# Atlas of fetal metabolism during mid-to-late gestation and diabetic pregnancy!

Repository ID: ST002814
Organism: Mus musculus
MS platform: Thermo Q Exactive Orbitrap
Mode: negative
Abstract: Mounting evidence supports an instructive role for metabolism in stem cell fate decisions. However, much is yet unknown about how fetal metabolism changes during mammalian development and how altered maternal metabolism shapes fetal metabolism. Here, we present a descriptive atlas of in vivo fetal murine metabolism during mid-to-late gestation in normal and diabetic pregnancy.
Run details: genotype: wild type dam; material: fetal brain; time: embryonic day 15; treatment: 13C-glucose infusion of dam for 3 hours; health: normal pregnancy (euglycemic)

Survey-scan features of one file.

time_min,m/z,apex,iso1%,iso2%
10.77,193.034,4.2e4,-,-
10.77,191.030,4.1e4,-,-
10.77,193.097,3.8e4,-,-
10.77,193.054,3.7e4,-,-
10.77,192.092,3.7e4,-,-
10.77,192.050,3.6e4,-,-
10.77,192.029,3.5e4,-,-
10.77,193.032,3.3e4,-,-
10.77,191.054,3.2e4,-,-
10.77,234.983,2.7e4,-,-
10.77,214.995,2.6e4,-,-
10.77,328.057,2.2e4,-,-
10.77,232.002,2.2e4,-,-
10.77,610.088,2.1e4,-,-
10.77,191.033,2.1e4,-,-
10.77,233.006,2.0e4,-,-
10.77,561.974,1.8e4,-,-
10.77,194.100,1.3e4,-,-
10.77,194.058,1.3e4,-,-
10.82,262.056,1.5e5,13,-
10.82,190.992,6.1e4,-,-
10.82,176.935,2.6e4,-,-
10.82,191.039,1.7e4,-,-
10.82,220.899,1.4e4,-,-
10.82,154.964,1.3e4,-,-
10.88,175.023,1.6e5,8,-
10.88,345.008,6.8e4,-,-
10.88,190.951,4.8e4,-,-
10.88,341.998,4.5e4,36,-
10.88,168.990,3.9e4,-,-
10.88,404.130,3.5e4,-,-
10.88,191.994,2.6e4,-,-
10.88,191.953,1.7e4,-,-
10.94,481.976,2.2e5,11,-
10.94,205.034,9.7e4,-,-
10.94,249.144,6.3e4,-,-
10.94,360.970,5.0e4,-,-
10.94,503.943,4.6e4,-,-
10.94,244.045,3.0e4,-,-
10.94,260.474,2.0e4,-,-
10.94,234.913,1.7e4,-,-
10.94,356.897,1.4e4,-,-
10.94,458.947,1.2e4,-,-
11.00,182.937,9.6e4,-,-
11.00,251.469,8.6e4,23,-
11.00,525.017,3.1e4,-,-
11.00,128.070,3.0e4,-,-
11.00,402.055,2.9e4,-,-
11.00,192.998,2.2e4,-,-
11.00,264.974,1.8e4,-,-
11.00,187.144,1.7e4,-,-
11.00,238.909,1.6e4,-,-
11.00,330.901,1.5e4,-,-
11.00,300.457,1.3e4,-,-
11.00,278.920,1.3e4,-,-
11.05,304.060,2.1e5,10,-
11.05,94.992,8.0e4,-,-
11.05,370.019,6.1e4,-,-
11.05,286.067,4.7e4,-,-
11.05,252.923,4.6e4,-,-
11.05,136.961,4.4e4,-,-
11.05,189.123,3.5e4,-,-
11.05,326.059,3.3e4,-,-
11.05,338.048,2.0e4,-,-
11.05,503.959,1.6e4,-,-
11.05,94.976,1.3e4,-,-
11.11,230.529,2.2e5,45,-
11.11,182.899,7.8e4,-,-
11.11,248.023,6.5e4,27,26
11.11,231.532,6.4e4,34,-
11.11,484.047,5.3e4,51,-
11.11,184.895,2.4e4,-,-
11.11,204.032,2.2e4,-,-
11.11,486.054,1.7e4,-,-
11.11,506.028,1.3e4,-,-
11.17,422.086,1.2e5,26,-
11.17,182.988,8.6e4,-,-
11.17,305.047,2.8e4,-,-
11.17,325.183,2.3e4,-,-
11.17,251.040,1.9e4,-,-
11.23,131.081,1.3e5,9,-
11.23,411.088,3.9e4,-,-
11.23,116.981,3.6e4,-,-
11.23,386.032,2.6e4,-,-
11.23,247.963,2.3e4,-,-
11.23,161.008,2.2e4,-,-
11.23,137.026,1.7e4,-,-
11.29,170.996,1.4e5,-,-
11.29,235.953,7.3e4,-,-
11.29,196.928,3.3e4,-,-
11.29,432.124,2.4e4,-,-
11.29,158.892,2.2e4,-,-
11.29,313.930,1.8e4,-,-
11.34,238.869,1.9e5,-,-
11.34,237.870,1.8e5,-,-
11.34,234.871,1.7e5,-,-
11.34,242.872,1.1e5,-,-
11.34,236.869,1.1e5,-,-
11.34,239.870,1.0e5,-,-
11.34,173.956,9.1e4,-,-
11.34,182.935,8.9e4,-,-
11.34,158.943,7.9e4,-,-
11.34,162.892,5.9e4,-,-
11.34,316.846,4.1e4,-,-
11.34,315.847,4.1e4,-,-
11.34,160.891,3.8e4,-,-
11.34,159.892,3.6e4,-,-
11.34,312.848,3.5e4,-,-
11.34,156.893,3.0e4,-,-
11.34,317.847,2.9e4,-,-
11.34,164.894,2.7e4,-,-
11.34,314.847,2.5e4,-,-
11.34,208.934,2.2e4,-,-
11.34,161.893,2.2e4,-,-
11.34,260.892,1.6e4,-,-
11.34,241.869,1.5e4,-,-
11.34,117.039,1.3e4,-,-
11.40,182.896,8.5e4,-,-
11.40,318.847,6.1e4,-,-
11.40,174.953,5.8e4,-,-
11.40,302.051,5.6e4,-,-
11.40,343.062,2.5e4,-,-
11.40,320.850,2.2e4,-,-
11.40,236.921,2.1e4,-,-
11.40,310.901,1.9e4,-,-
11.40,254.990,1.4e4,-,-
11.46,182.930,4.0e4,-,-
11.46,404.130,1.8e4,-,-
11.46,297.972,1.3e4,-,-
11.52,601.008,4.0e4,-,-
11.52,218.030,3.2e4,-,-
11.52,582.035,2.7e4,-,-
11.52,289.009,2.3e4,-,-
11.52,583.038,1.7e4,-,-
11.52,622.990,1.5e4,-,-
11.58,182.899,8.3e4,-,-
11.58,183.031,7.4e4,-,-
11.58,497.064,6.1e4,-,-
11.58,185.029,2.4e4,-,-
11.58,113.023,1.4e4,-,-
11.64,94.992,9.9e4,-,-
11.64,565.930,1.7e4,-,-
11.64,187.119,1.5e4,-,-
11.69,521.982,1.8e5,14,-
11.69,543.949,1.1e5,28,17
11.69,159.112,9.1e4,-,-
11.69,271.472,5.7e4,22,-
11.69,279.072,2.2e4,-,-
11.69,199.105,1.7e4,-,-
11.69,333.078,1.3e4,-,-
11.75,182.937,1.0e5,-,-
11.75,94.969,2.4e4,-,-
11.75,243.095,1.4e4,-,-
11.75,215.046,1.4e4,-,-
11.75,154.958,1.2e4,-,-
11.81,116.913,2.7e4,-,-
11.81,194.875,2.4e4,-,-
11.81,182.979,2.0e4,-,-
11.81,194.895,1.8e4,-,-
11.81,116.922,1.7e4,-,-
11.81,171.959,1.2e4,-,-
11.87,224.915,5.6e4,-,-
11.87,246.929,3.3e4,-,-
11.87,116.941,3.2e4,-,-
11.87,286.012,2.6e4,-,-
11.87,214.938,1.6e4,-,-
11.87,142.962,1.2e4,-,-
11.93,122.966,1.8e5,-,-
11.93,140.977,7.0e4,-,-
11.93,192.918,3.1e4,-,-
11.93,136.948,3.0e4,-,-
11.93,116.961,2.7e4,-,-
11.93,292.890,1.7e4,-,-
11.93,258.891,1.5e4,-,-
11.93,234.931,1.3e4,-,-
11.93,332.896,1.2e4,-,-
11.99,323.145,9.3e4,15,-
11.99,250.036,6.6e4,-,-
11.99,166.956,5.6e4,-,-
11.99,222.914,5.4e4,-,-
11.99,206.949,4.5e4,-,-
11.99,274.880,3.6e4,-,-
11.99,116.893,3.2e4,-,-
11.99,244.905,2.5e4,-,-
11.99,194.831,2.4e4,-,-
11.99,99.924,2.2e4,-,-
11.99,345.127,2.2e4,-,-
11.99,176.894,2.1e4,-,-
11.99,270.888,2.1e4,-,-
11.99,116.931,1.8e4,-,-
11.99,162.959,1.7e4,-,-
11.99,158.975,1.5e4,-,-
11.99,194.912,1.5e4,-,-
11.99,297.916,1.4e4,-,-
11.99,312.901,1.3e4,-,-
11.99,94.982,1.3e4,-,-
12.04,192.910,1.4e5,-,-
12.04,114.933,1.3e5,-,-
12.04,196.902,1.1e5,-,-
12.04,184.967,1.0e5,-,-
12.04,273.882,8.6e4,-,-
12.04,290.893,7.4e4,-,-
12.04,118.925,6.9e4,-,-
12.04,350.859,6.2e4,-,-
12.04,298.913,5.2e4,16,-
12.04,180.957,5.0e4,14,-
12.04,143.914,4.4e4,-,-
12.04,320.895,2.5e4,-,-
12.04,272.018,2.0e4,-,-
12.04,196.894,2.0e4,-,-
12.04,264.908,1.9e4,-,-
12.04,216.853,1.7e4,-,-
12.04,240.889,1.7e4,-,-
12.04,291.893,1.5e4,-,-
12.04,280.903,1.3e4,-,-
12.04,310.877,1.3e4,-,-
12.10,188.938,1.3e5,-,-
12.10,156.942,9.9e4,-,-
12.10,140.964,7.8e4,16,-
12.10,228.931,6.9e4,-,-
12.10,328.924,5.4e4,17,-
12.10,138.940,3.8e4,-,-
12.10,254.918,3.7e4,-,-
12.10,134.972,3.6e4,-,-
12.10,176.941,3.5e4,-,-
12.10,194.939,2.9e4,-,-
12.10,368.870,2.2e4,-,-
12.10,116.923,2.2e4,-,-
12.10,194.896,2.0e4,-,-
12.10,294.903,1.9e4,-,-
12.10,156.920,1.8e4,-,-
12.10,268.070,1.7e4,-,-
12.10,156.954,1.5e4,-,-
12.10,307.994,1.4e4,-,-
12.16,182.955,8.4e4,-,-
12.16,206.046,6.9e4,-,-
12.16,250.947,6.2e4,-,-
12.16,204.912,5.4e4,-,-
12.16,276.931,3.9e4,-,-
12.16,314.885,2.8e4,-,-
12.16,290.028,2.6e4,-,-
12.16,138.909,2.5e4,-,-
12.16,312.010,2.4e4,-,-
12.16,316.889,2.1e4,-,-
12.16,174.917,1.8e4,-,-
12.16,116.924,1.7e4,-,-
12.16,354.878,1.6e4,-,-
12.16,200.941,1.4e4,-,-
12.16,238.888,1.3e4,-,-
12.16,336.867,1.2e4,-,-
12.22,154.946,1.2e5,-,-
12.22,232.924,9.7e4,-,-
12.22,392.863,1.3e4,-,-
12.22,257.924,1.2e4,-,-
12.28,229.079,6.3e4,-,-
12.28,291.054,4.2e4,-,-
12.28,336.897,3.3e4,-,-
12.28,287.038,3.2e4,-,-
12.28,251.062,3.1e4,-,-
12.28,233.923,1.9e4,-,-
12.28,170.100,1.4e4,-,-
12.28,114.950,1.2e4,-,-
12.33,185.089,1.4e5,-,-
12.33,265.056,1.1e5,-,-
12.33,203.087,7.3e4,-,-
12.33,406.901,6.2e4,-,-
12.33,219.065,5.2e4,-,-
12.33,304.067,4.2e4,-,-
12.33,269.072,2.7e4,-,-
12.33,223.087,2.6e4,-,-
12.33,293.175,2.0e4,-,-
12.33,381.202,1.8e4,-,-
12.33,269.060,1.7e4,-,-
12.39,440.020,1.4e5,-,-
12.39,194.029,1.3e5,-,-
12.39,707.076,8.4e4,-,-
12.39,488.135,6.7e4,-,-
12.39,462.003,6.3e4,-,-
12.39,195.032,6.0e4,-,-
12.39,510.131,4.0e4,-,-
12.39,526.094,3.4e4,-,-
12.39,729.055,3.0e4,-,-
12.39,483.984,3.0e4,-,-
12.39,446.017,2.9e4,-,-
12.39,238.108,2.9e4,-,-
12.39,209.008,2.3e4,-,-
12.39,532.112,2.1e4,-,-
12.39,94.955,2.0e4,-,-
12.39,86.022,2.0e4,-,-
12.39,170.081,1.8e4,-,-
12.44,319.908,2.1e5,-,-
12.44,531.148,9.8e4,26,-
12.44,182.988,8.2e4,-,-
12.44,129.027,5.5e4,-,-
12.44,490.124,5.4e4,-,-
12.44,504.113,4.2e4,-,-
12.44,510.116,3.0e4,-,-
12.44,579.989,2.7e4,-,-
12.44,874.198,2.5e4,-,-
12.44,344.028,2.4e4,-,-
12.44,326.081,2.4e4,-,-
12.44,159.065,2.2e4,-,-
12.44,159.472,2.1e4,-,-
12.44,213.077,1.8e4,-,-
12.44,182.999,1.6e4,-,-
12.44,237.091,1.5e4,-,-
12.49,137.531,1.9e5,-,-
12.49,172.060,1.7e5,9,-
12.49,324.075,1.7e5,-,-
12.49,80.015,1.5e5,-,-
12.49,984.180,1.5e5,43,17
12.49,71.238,1.2e5,-,-
12.49,284.040,1.2e5,14,-
12.49,196.060,1.0e5,-,-
12.49,679.082,9.8e4,25,16
12.49,380.028,9.4e4,-,-
12.49,182.955,9.3e4,-,-
12.49,173.008,8.4e4,-,-
12.49,150.521,8.2e4,-,-
12.49,398.038,6.7e4,-,-
12.49,325.078,6.3e4,-,-
12.49,665.090,6.3e4,-,-
12.49,761.089,4.8e4,-,-
12.49,362.030,4.7e4,-,-
12.49,417.991,4.4e4,-,-
12.49,852.217,4.2e4,-,-
12.49,362.017,4.1e4,-,-
12.49,73.680,4.1e4,-,-
12.49,213.063,3.9e4,-,-
12.49,71.237,3.5e4,-,-
12.49,246.961,3.1e4,-,-
12.49,107.521,2.8e4,-,-
12.49,129.515,2.6e4,-,-
12.49,783.067,2.5e4,-,-
12.49,75.513,2.5e4,-,-
12.49,328.046,2.2e4,-,-
12.49,152.070,2.2e4,-,-
12.49,504.000,1.6e4,-,-
12.49,160.024,1.4e4,-,-
12.49,100.039,1.3e4,-,-
12.49,122.023,1.2e4,-,-
12.54,685.095,2.3e5,21,-
12.54,320.005,1.7e5,-,-
12.54,502.011,1.7e5,28,-
12.54,320.024,9.4e4,-,-
12.54,358.008,8.8e4,-,-
12.54,320.103,7.8e4,-,-
12.54,423.038,7.8e4,-,-
12.54,320.092,7.5e4,-,-
12.54,319.980,7.5e4,-,-
12.54,701.063,6.3e4,-,-
12.54,306.166,5.6e4,-,-
12.54,501.016,5.2e4,-,-
12.54,301.991,4.9e4,-,-
12.54,346.057,4.3e4,-,-
12.54,301.999,3.5e4,-,-
12.54,306.064,3.5e4,-,-
12.54,302.074,3.0e4,-,-
12.54,184.952,2.8e4,-,-
12.54,687.071,2.6e4,-,-
12.54,185.080,2.0e4,-,-
12.54,73.679,1.8e4,-,-
12.54,478.004,1.7e4,-,-
12.54,80.266,1.7e4,-,-
12.54,441.983,1.7e4,-,-
12.54,185.153,1.5e4,-,-
12.54,301.977,1.4e4,-,-
12.54,126.055,1.3e4,-,-
12.54,199.096,1.2e4,-,-
12.60,319.914,2.0e5,-,-
12.60,358.017,1.0e5,-,-
12.60,440.007,6.7e4,-,-
12.60,302.189,5.6e4,-,-
12.60,553.131,4.6e4,26,-
12.60,380.000,4.4e4,-,-
12.60,535.994,3.4e4,-,-
12.60,360.041,2.0e4,-,-
12.60,708.074,1.4e4,-,-
12.60,532.538,1.4e4,-,-
12.66,723.044,3.9e4,-,-
12.66,244.165,3.7e4,-,-
12.66,523.993,2.4e4,-,-
12.66,401.981,1.6e4,-,-
12.66,230.985,1.5e4,-,-
12.72,182.897,1.1e5,-,-
12.72,182.990,9.5e4,-,-
12.72,182.938,7.6e4,-,-
12.72,386.007,6.2e4,-,-
12.72,364.013,6.2e4,27,-
12.72,184.893,3.7e4,-,-
12.72,184.986,3.5e4,-,-
12.72,461.988,3.3e4,-,-
12.72,385.994,2.4e4,-,-
12.72,379.989,2.4e4,-,-
12.72,182.981,2.3e4,-,-
12.72,557.976,1.9e4,-,-
12.72,138.986,1.6e4,-,-
12.77,272.882,2.1e5,-,-
12.77,273.882,4.7e4,-,-
12.77,350.859,3.0e4,-,-
